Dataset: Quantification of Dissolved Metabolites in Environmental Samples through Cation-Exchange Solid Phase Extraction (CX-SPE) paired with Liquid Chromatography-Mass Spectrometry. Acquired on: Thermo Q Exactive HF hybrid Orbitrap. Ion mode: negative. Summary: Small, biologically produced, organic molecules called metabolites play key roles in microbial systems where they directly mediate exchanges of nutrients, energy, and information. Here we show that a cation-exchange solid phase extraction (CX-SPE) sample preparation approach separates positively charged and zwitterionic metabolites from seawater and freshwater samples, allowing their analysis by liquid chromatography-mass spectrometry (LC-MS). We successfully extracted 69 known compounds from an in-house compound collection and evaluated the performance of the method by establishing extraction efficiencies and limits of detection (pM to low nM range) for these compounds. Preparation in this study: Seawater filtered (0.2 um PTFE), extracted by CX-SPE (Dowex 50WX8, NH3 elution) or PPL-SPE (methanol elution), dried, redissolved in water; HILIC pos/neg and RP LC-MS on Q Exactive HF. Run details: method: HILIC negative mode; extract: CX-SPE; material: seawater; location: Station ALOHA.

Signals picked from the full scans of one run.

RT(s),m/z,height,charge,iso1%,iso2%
871,320.936,5.9e4,-,-,-
871,212.017,5.8e4,-,-,-
871,135.019,4.7e4,-,-,-
871,136.942,1.7e5,-,-,-
871,203.056,5.6e4,-,-,-
871,217.072,5.6e4,-,-,-
872,182.009,1.5e5,-,-,-
873,122.035,3.2e5,-,-,-
873,400.869,4.6e4,-,-,-
875,61.115,1.6e5,-,-,-
875,198.970,5.2e4,-,-,-
876,204.497,2.5e5,-,-,-
876,142.040,8.4e4,-,-,-
876,115.029,6.6e4,-,-,-
876,158.072,6.4e4,-,-,-
876,158.035,6.1e4,-,-,-
876,237.090,5.9e4,-,-,-
876,143.035,5.5e4,-,-,-
876,226.073,5.4e4,-,-,-
876,185.046,5.2e4,-,-,-
876,211.074,5.2e4,-,-,-
876,199.062,4.9e4,-,-,-
876,172.051,4.8e4,-,-,-
877,216.934,8.2e4,-,-,-
877,209.976,7.4e4,-,-,-
877,125.899,7.3e4,-,-,-
877,256.927,6.5e4,-,-,-
878,110.939,9.7e4,-,-,-
878,322.899,5.2e4,-,-,-
879,287.954,9.7e4,-,-,-
879,272.019,6.2e4,-,-,-
880,150.962,9.8e4,-,-,-
881,210.972,3.3e5,-,-,-
881,107.986,2.8e5,-,-,-
882,264.899,1.3e5,-,-,-
882,200.965,1.3e5,-,-,-
882,198.954,7.3e4,-,-,-
882,212.020,6.6e4,-,-,-
882,204.998,6.2e4,-,-,-
882,205.073,5.6e4,-,-,-
882,115.014,4.5e4,-,-,-
883,190.965,7.0e4,-,-,-
883,90.991,6.2e4,-,-,-
883,280.986,5.5e4,-,-,-
883,252.902,4.5e4,-,-,-
884,262.954,1.8e5,-,-,-
884,110.969,1.4e5,-,-,-
884,61.115,1.3e5,-,-,-
884,186.987,1.1e5,3,25,-
884,330.871,5.8e4,-,-,-
885,89.990,1.7e5,-,-,-
885,340.931,4.9e4,-,-,-
886,224.906,2.2e5,-,-,-
886,61.001,1.3e5,-,-,-
887,158.934,3.5e5,-,-,-
887,366.928,5.3e4,-,-,-
888,260.874,1.7e5,-,-,-
888,125.024,5.1e4,-,-,-
888,208.937,5.1e4,-,-,-
889,270.940,2.2e5,-,-,-
889,238.891,2.1e5,-,-,-
889,380.823,7.6e4,-,-,-
889,300.866,6.5e4,-,-,-
890,336.859,2.2e5,-,-,-
890,191.019,1.8e5,-,-,-
890,358.841,1.0e5,-,-,-
890,478.791,5.9e4,-,-,-
890,104.024,5.9e4,-,-,-
890,576.759,5.2e4,-,-,-
890,223.025,5.0e4,-,-,-
891,226.003,1.8e5,-,-,-
891,270.926,1.5e5,-,-,-
891,456.809,1.2e5,-,-,-
891,95.983,9.7e4,-,-,-
892,252.915,3.8e5,-,-,-
892,181.328,1.2e5,-,-,-
892,648.901,7.4e4,-,-,-
892,218.944,6.7e4,-,-,-
892,180.981,6.5e4,-,-,-
893,143.107,1.3e5,-,-,-
893,281.249,6.9e4,-,-,-
893,76.987,6.7e4,-,-,-
893,169.051,5.8e4,-,-,-
894,66.009,3.4e5,-,-,-
894,90.009,3.0e5,-,-,-
894,108.019,2.1e5,-,-,-
894,134.915,1.4e5,-,-,-
894,67.029,1.3e5,-,-,-
894,135.056,1.2e5,-,-,-
894,94.004,9.0e4,-,-,-
894,212.019,8.0e4,-,-,-
894,139.969,7.1e4,-,-,-
894,212.132,6.9e4,-,-,-
894,155.036,6.7e4,-,-,-
894,255.100,4.4e4,-,-,-
895,116.024,1.3e5,-,-,-
895,230.013,1.3e5,-,-,-
895,146.035,1.2e5,-,-,-
895,81.952,1.2e5,-,-,-
895,89.013,1.1e5,-,-,-
895,84.008,1.1e5,-,-,-
895,114.935,1.1e5,-,-,-
895,227.159,1.0e5,-,-,-
895,150.030,9.0e4,-,-,-
895,76.003,8.5e4,-,-,-
895,230.105,7.7e4,-,-,-
895,112.039,7.5e4,-,-,-
895,283.629,7.0e4,-,-,-
895,146.054,6.5e4,-,-,-
896,236.938,3.3e5,-,-,-
896,214.080,2.7e5,-,-,-
896,97.963,2.6e5,-,-,-
896,61.115,2.1e5,-,-,-
896,93.034,1.9e5,-,-,-
896,95.951,1.8e5,-,-,-
896,254.895,1.5e5,-,-,-
896,97.206,1.2e5,-,-,-
896,96.713,1.2e5,-,-,-
896,236.884,1.1e5,-,-,-
896,232.883,8.0e4,-,-,-
896,64.000,7.9e4,-,-,-
896,61.028,7.6e4,-,-,-
896,136.952,6.5e4,-,-,-
896,212.875,5.5e4,-,-,-
896,115.050,4.8e4,-,-,-
897,308.049,2.9e5,-,-,-
897,215.997,1.6e5,-,-,-
897,218.905,1.5e5,-,-,-
897,314.877,1.3e5,-,-,-
897,528.951,1.3e5,-,-,-
897,180.942,1.2e5,-,-,-
897,176.997,7.4e4,-,-,-
897,804.922,5.6e4,-,-,-
897,100.003,4.7e4,-,-,-
898,121.029,1.9e5,-,-,-
898,120.937,1.8e5,-,-,-
898,684.972,1.1e5,-,-,-
898,137.046,6.0e4,-,-,-
898,506.969,5.4e4,-,-,-
898,840.992,5.1e4,-,-,-
899,176.916,1.7e5,-,-,-
899,141.000,1.4e5,-,-,-
899,61.027,1.2e5,-,-,-
900,409.002,2.6e5,-,-,-
900,61.017,2.0e5,-,-,-
900,166.062,9.0e4,-,-,-
900,132.019,6.7e4,-,-,-
900,228.070,4.7e4,-,-,-
901,122.035,2.9e5,-,-,-
901,196.976,1.7e5,-,-,-
901,210.992,1.6e5,-,-,-
901,138.984,8.6e4,-,-,-
901,178.062,8.3e4,-,-,-
901,184.007,6.8e4,-,-,-
901,180.981,5.9e4,-,-,-
901,229.084,5.6e4,-,-,-
902,184.991,2.2e5,-,-,-
902,253.915,1.2e5,-,-,-
902,176.933,9.2e4,-,-,-
902,492.880,8.8e4,-,-,-
902,175.936,8.5e4,-,-,-
902,330.893,7.4e4,-,-,-
902,288.950,1.7e5,-,-,-
902,254.911,1.1e5,-,-,-
902,203.056,1.0e5,-,-,-
902,270.939,9.8e4,-,-,-
902,218.944,8.9e4,-,-,-
902,132.029,5.8e4,-,-,-
903,210.972,9.8e4,-,-,-
904,270.926,3.2e5,-,-,-
904,114.994,2.5e5,-,-,-
904,191.019,2.4e5,-,-,-
904,190.965,2.1e5,-,-,-
904,272.024,7.0e4,-,-,-
904,102.055,5.8e4,-,-,-
904,227.156,5.0e4,-,-,-
904,146.975,4.4e4,-,-,-
905,358.841,1.2e5,-,-,-
905,170.996,9.0e4,-,-,-
905,195.051,8.2e4,-,-,-
905,478.791,6.3e4,-,-,-
905,402.805,5.5e4,-,-,-
905,140.071,5.3e4,-,-,-
906,260.874,1.9e5,-,-,-
906,262.954,5.7e4,-,-,-
907,380.823,6.2e4,-,-,-
908,61.115,1.3e5,-,-,-
908,300.866,8.6e4,-,-,-
912,346.872,5.1e4,-,-,-
912,406.831,4.5e4,-,-,-
912,218.068,4.4e4,-,-,-
913,224.906,2.7e5,-,-,-
913,235.954,6.6e4,-,-,-
913,210.932,6.0e4,-,-,-
915,208.934,1.2e5,-,-,-
915,155.946,4.6e4,-,-,-
916,264.899,1.5e5,-,-,-
916,117.020,7.2e4,-,-,-
916,199.073,7.0e4,-,-,-
916,159.030,6.4e4,-,-,-
